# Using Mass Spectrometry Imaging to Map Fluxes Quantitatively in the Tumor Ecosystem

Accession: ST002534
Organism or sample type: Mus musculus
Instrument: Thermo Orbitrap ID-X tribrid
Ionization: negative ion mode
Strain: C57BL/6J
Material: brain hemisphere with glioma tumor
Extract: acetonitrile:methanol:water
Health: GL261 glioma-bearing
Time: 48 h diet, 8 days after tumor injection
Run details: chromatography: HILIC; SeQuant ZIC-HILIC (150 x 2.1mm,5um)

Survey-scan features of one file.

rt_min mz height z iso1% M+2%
3.03 79.030 5.9e3 - - -
3.03 100.986 5.2e3 - - -
3.03 80.965 5.2e3 - - -
3.03 99.045 4.8e3 - - -
3.06 392.317 3.1e4 1 28 -
3.06 219.015 3.0e4 - - -
3.06 101.024 2.9e4 - - -
3.06 96.977 2.8e4 - - -
3.06 237.125 2.6e4 - - -
3.06 467.357 2.5e4 - - -
3.06 113.579 1.6e4 - - -
3.06 131.035 1.3e4 - - -
3.06 74.991 1.2e4 - - -
3.06 450.359 1.1e4 - - -
3.06 325.184 6.9e3 - - -
3.06 87.003 5.7e3 - - -
3.06 566.332 5.6e3 - - -
3.06 145.014 5.2e3 - - -
3.06 845.661 5.2e3 - - -
3.06 113.830 5.0e3 - - -
3.06 176.056 4.8e3 - - -
3.06 94.184 4.6e3 - - -
3.06 185.155 4.5e3 - - -
3.06 303.233 4.2e3 - - -
3.06 94.183 3.8e3 - - -
3.06 116.072 3.7e3 - - -
3.08 831.647 2.2e4 - - -
3.08 488.305 2.0e4 - - -
3.08 143.035 1.8e4 - - -
3.08 328.045 1.8e4 - - -
3.08 130.931 1.6e4 - - -
3.08 119.035 1.6e4 - - -
3.08 453.333 1.1e4 - - -
3.08 88.040 8.4e3 - - -
3.08 78.959 8.3e3 - - -
3.08 143.108 7.7e3 - - -
3.08 171.103 5.7e3 - - -
3.08 84.009 4.2e3 - - -
3.08 117.056 4.1e3 - - -
3.11 436.344 2.1e4 1 38 -
